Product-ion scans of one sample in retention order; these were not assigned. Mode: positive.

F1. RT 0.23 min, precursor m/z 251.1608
<pre>
72.0833 ... 9
101.0089 ... 22
119.0193 ... 40
120.0213 ... 10
129.0041 ... 58
130.0052 ... 17
131.0035 ... 18
131.0178 ... 18
137.0304 ... 20
143.0192 ... 46
144.0199 ... 13
145.0173 ... 16
147.0146 ... 100
148.0162 ... 21
149.0152 ... 22
155.0196 ... 15
159.0143 ... 11
161.0302 ... 58
162.0322 ... 16
163.0287 ... 13
173.0299 ... 17
177.0257 ... 9
189.0263 ... 15
198.1132 ... 38
203.0385 ... 10
216.1241 ... 45
221.0509 ... 9
249.0440 ... 9
</pre>

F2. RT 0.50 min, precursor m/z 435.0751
<pre>
76.0239 ... 7
84.0448 ... 4
116.0136 ... 5
127.0390 ... 58
130.0518 ... 7
144.0123 ... 14
162.0220 ... 36
166.0884 ... 4
179.0486 ... 47
187.0535 ... 5
229.0314 ... 100
230.0354 ... 4
231.0871 ... 4
233.0598 ... 32
291.0643 ... 4
</pre>

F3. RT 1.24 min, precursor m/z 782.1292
<pre>
144.0813 ... 100
145.0852 ... 12
161.1082 ... 26
622.0278 ... 20
</pre>

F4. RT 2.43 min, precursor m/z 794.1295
<pre>
144.0812 ... 100
145.0854 ... 17
173.1089 ... 92
174.1124 ... 14
399.0630 ... 5
400.0750 ... 4
622.0288 ... 33
623.0300 ... 6
</pre>

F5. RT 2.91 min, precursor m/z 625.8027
<pre>
393.9706 ... 3
413.9774 ... 3
477.9868 ... 5
540.0079 ... 10
541.0098 ... 8
558.0174 ... 4
622.0283 ... 54
623.0319 ... 100
624.0338 ... 19
</pre>

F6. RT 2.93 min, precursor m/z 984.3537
<pre>
125.0579 ... 10
142.0866 ... 36
143.0915 ... 3
145.0312 ... 3
160.0972 ... 100
161.1008 ... 9
177.0555 ... 94
178.0576 ... 10
304.1395 ... 4
321.1009 ... 8
322.1509 ... 35
323.1545 ... 7
339.1076 ... 35
340.1164 ... 4
379.0953 ... 4
501.1579 ... 7
984.3515 ... 40
</pre>

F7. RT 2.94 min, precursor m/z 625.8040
<pre>
379.0988 ... 5
413.9770 ... 3
455.9883 ... 3
477.9882 ... 4
540.0063 ... 8
541.0070 ... 9
558.0159 ... 4
622.0295 ... 55
623.0320 ... 100
624.0332 ... 18
</pre>

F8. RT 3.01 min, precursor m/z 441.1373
<pre>
134.0807 ... 18
169.0476 ... 5
212.1627 ... 5
255.0155 ... 7
258.1674 ... 5
276.1855 ... 10
317.0793 ... 12
441.1371 ... 100
</pre>

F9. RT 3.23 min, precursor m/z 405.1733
<pre>
147.1170 ... 5
405.1747 ... 100
</pre>

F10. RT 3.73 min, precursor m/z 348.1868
<pre>
85.0303 ... 5
116.9837 ... 4
123.0444 ... 100
124.0490 ... 11
129.1408 ... 3
137.0623 ... 8
151.1089 ... 3
161.0096 ... 5
165.0537 ... 10
203.0241 ... 4
222.1134 ... 71
223.1164 ... 7
268.2638 ... 10
293.1417 ... 3
293.1857 ... 24
294.1917 ... 5
294.2454 ... 9
295.2465 ... 5
303.0145 ... 5
303.0501 ... 55
304.0527 ... 17
312.2517 ... 6
330.2628 ... 10
340.9986 ... 7
342.0079 ... 3
</pre>

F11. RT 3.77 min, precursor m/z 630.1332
<pre>
129.0558 ... 9
145.0487 ... 9
219.0204 ... 11
303.0490 ... 14
325.0308 ... 17
331.0999 ... 100
534.7585 ... 15
535.2492 ... 10
535.7623 ... 14
536.2693 ... 10
537.2665 ... 12
592.3802 ... 12
608.3839 ... 10
610.3929 ... 9
622.0286 ... 14
</pre>

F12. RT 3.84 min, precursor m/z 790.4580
<pre>
145.0494 ... 4
255.2125 ... 9
256.2110 ... 3
435.2760 ... 20
436.2796 ... 4
469.7399 ... 6
592.3829 ... 63
593.3875 ... 18
594.3960 ... 6
610.3989 ... 8
754.4440 ... 42
755.4391 ... 19
756.4334 ... 4
772.4473 ... 100
773.4495 ... 48
774.4550 ... 12
775.4654 ... 4
</pre>

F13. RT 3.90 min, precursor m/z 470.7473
<pre>
85.0280 ... 5
137.0962 ... 18
149.1010 ... 5
161.1344 ... 14
255.2157 ... 8
273.2229 ... 18
347.0945 ... 5
391.1847 ... 100
391.6855 ... 41
392.1900 ... 14
414.3351 ... 15
415.3237 ... 10
432.3511 ... 11
461.7413 ... 52
462.2429 ... 26
462.7369 ... 9
</pre>

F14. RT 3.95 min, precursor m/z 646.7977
<pre>
127.0433 ... 12
135.0812 ... 38
145.0493 ... 25
149.0956 ... 20
163.0620 ... 12
255.2109 ... 9
273.2209 ... 22
412.3224 ... 17
435.2755 ... 13
456.1962 ... 9
457.2063 ... 100
457.7054 ... 46
458.2099 ... 11
512.2398 ... 11
512.7472 ... 15
518.2405 ... 10
526.7540 ... 42
527.2576 ... 27
527.7586 ... 18
534.7546 ... 14
535.7640 ... 13
542.2529 ... 27
542.7493 ... 12
556.7711 ... 38
557.2648 ... 23
574.3715 ... 11
605.3671 ... 10
606.3722 ... 11
</pre>

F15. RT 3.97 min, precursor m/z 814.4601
<pre>
253.1950 ... 4
255.2105 ... 3
435.2723 ... 6
543.3289 ... 6
572.3577 ... 17
573.3614 ... 7
574.3726 ... 9
575.3809 ... 4
590.3676 ... 16
591.3731 ... 7
592.3798 ... 5
605.3699 ... 5
632.3814 ... 12
633.3864 ... 3
634.3919 ... 5
650.3829 ... 5
752.4208 ... 71
753.4234 ... 33
754.4332 ... 24
755.4413 ... 10
812.4416 ... 100
814.4560 ... 51
</pre>

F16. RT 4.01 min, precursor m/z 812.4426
<pre>
255.2108 ... 5
435.2761 ... 7
545.3475 ... 8
574.3739 ... 26
575.3761 ... 8
592.3843 ... 23
593.3873 ... 7
634.3947 ... 17
635.3985 ... 5
652.4042 ... 7
754.4365 ... 100
755.4405 ... 38
756.4442 ... 7
796.4468 ... 3
</pre>

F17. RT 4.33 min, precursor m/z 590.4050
<pre>
136.1158 ... 7
140.1089 ... 9
147.1210 ... 4
161.1348 ... 7
162.1342 ... 3
255.2112 ... 20
256.2123 ... 4
435.2748 ... 19
570.3794 ... 15
571.3853 ... 6
572.3929 ... 8
573.3925 ... 5
574.3668 ... 11
575.3790 ... 6
576.3932 ... 3
588.3890 ... 19
590.4051 ... 100
</pre>

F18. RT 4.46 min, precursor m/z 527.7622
<pre>
97.0288 ... 3
126.1327 ... 3
127.0375 ... 5
145.0453 ... 5
157.0988 ... 5
253.1982 ... 4
414.3382 ... 10
456.1992 ... 5
479.1382 ... 3
518.7557 ... 4
519.2573 ... 7
527.7629 ... 100
</pre>

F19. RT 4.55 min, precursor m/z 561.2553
<pre>
127.0379 ... 9
145.0504 ... 10
161.1350 ... 7
167.1100 ... 6
219.0185 ... 6
237.0286 ... 8
255.2100 ... 50
256.2164 ... 8
263.0601 ... 8
272.0664 ... 5
279.0391 ... 17
285.2577 ... 9
345.0480 ... 6
363.0607 ... 21
381.0748 ... 19
381.3145 ... 6
399.3231 ... 13
423.0816 ... 87
424.0841 ... 15
425.0868 ... 5
441.0922 ... 100
442.0948 ... 16
443.0958 ... 6
471.2256 ... 9
528.2620 ... 8
528.7632 ... 7
529.2652 ... 5
561.2573 ... 44
</pre>

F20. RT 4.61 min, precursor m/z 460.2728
<pre>
85.0294 ... 22
127.0408 ... 27
145.0495 ... 25
161.1322 ... 38
163.0417 ... 53
255.2104 ... 25
273.2201 ... 34
391.1817 ... 54
416.3489 ... 100
417.3564 ... 52
444.1464 ... 27
453.7497 ... 55
</pre>

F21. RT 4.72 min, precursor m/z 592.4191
<pre>
255.2134 ... 5
574.3626 ... 4
574.4094 ... 3
575.3855 ... 3
592.4197 ... 100
</pre>

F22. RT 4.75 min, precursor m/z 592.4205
<pre>
140.1066 ... 21
159.1161 ... 24
253.1937 ... 84
254.1956 ... 25
255.2119 ... 26
271.2067 ... 25
273.2289 ... 31
574.3779 ... 100
575.3815 ... 33
</pre>

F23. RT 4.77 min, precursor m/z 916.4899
<pre>
145.0480 ... 6
163.0593 ... 7
253.1928 ... 5
412.3208 ... 8
430.3370 ... 9
592.3941 ... 5
898.4734 ... 5
916.4897 ... 100
</pre>

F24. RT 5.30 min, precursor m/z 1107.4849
<pre>
86.0984 ... 48
116.0706 ... 100
117.0767 ... 12
136.0759 ... 60
143.1186 ... 67
171.1144 ... 21
187.1455 ... 30
188.1456 ... 7
211.1804 ... 17
229.1555 ... 46
244.0896 ... 11
254.1490 ... 14
272.1616 ... 16
1046.6921 ... 8
1050.2107 ... 7
1071.4652 ... 7
1071.7159 ... 9
1071.9685 ... 10
1072.2319 ... 11
1072.4677 ... 7
1074.2161 ... 10
1078.4681 ... 17
1078.7299 ... 10
1078.9839 ... 11
1079.2338 ... 8
1103.2336 ... 12
1103.7417 ... 8
1107.4849 ... 62
</pre>

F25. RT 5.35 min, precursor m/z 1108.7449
<pre>
86.0979 ... 42
116.0711 ... 100
136.0756 ... 37
143.1181 ... 64
144.1222 ... 8
171.1133 ... 19
187.1434 ... 25
199.1838 ... 6
211.1815 ... 16
215.1403 ... 6
229.1556 ... 40
244.0950 ... 5
254.1516 ... 7
272.1613 ... 15
367.2399 ... 6
1071.4677 ... 5
1071.9780 ... 6
1072.2205 ... 5
1078.4653 ... 7
1078.9735 ... 11
1079.2241 ... 6
1102.7356 ... 10
1102.9714 ... 7
1103.2324 ... 8
1103.7297 ... 5
1106.9893 ... 27
1107.2385 ... 43
1108.7290 ... 7
</pre>

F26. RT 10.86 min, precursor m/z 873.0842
<pre>
575.5010 ... 5
591.3722 ... 5
707.4514 ... 4
849.5809 ... 4
870.6113 ... 8
873.0747 ... 100
</pre>

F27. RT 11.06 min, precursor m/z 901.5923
<pre>
707.4564 ... 5
823.5342 ... 5
824.5417 ... 4
901.5932 ... 100
</pre>

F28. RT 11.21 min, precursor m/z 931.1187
<pre>
601.5150 ... 7
602.5303 ... 5
928.6514 ... 4
931.1190 ... 100
</pre>

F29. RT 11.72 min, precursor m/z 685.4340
<pre>
685.4340 ... 100
</pre>

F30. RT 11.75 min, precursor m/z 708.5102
<pre>
439.2059 ... 11
495.2633 ... 57
496.2657 ... 12
551.3286 ... 93
552.3300 ... 28
553.3379 ... 8
607.3900 ... 100
608.3973 ... 38
609.3971 ... 8
663.4533 ... 71
664.4597 ... 28
665.4641 ... 5
</pre>

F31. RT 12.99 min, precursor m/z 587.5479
<pre>
585.3928 ... 2
587.5489 ... 100
</pre>

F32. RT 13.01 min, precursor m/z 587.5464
<pre>
587.5475 ... 100
</pre>

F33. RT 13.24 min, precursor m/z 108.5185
<pre>
57.9387 ... 31
72.9381 ... 42
87.0038 ... 22
88.0063 ... 18
90.9484 ... 67
96.0091 ... 14
97.0118 ... 70
99.9495 ... 100
100.9449 ... 25
101.9498 ... 43
102.9567 ... 18
106.0139 ... 27
</pre>

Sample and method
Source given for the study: food metagenome
Instrument: maXis
Preparation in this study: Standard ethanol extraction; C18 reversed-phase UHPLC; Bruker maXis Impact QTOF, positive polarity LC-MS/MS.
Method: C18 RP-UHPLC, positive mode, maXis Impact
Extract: ethanol
Data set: GFOP - Food - Plate20 fruit/veg
Keywords: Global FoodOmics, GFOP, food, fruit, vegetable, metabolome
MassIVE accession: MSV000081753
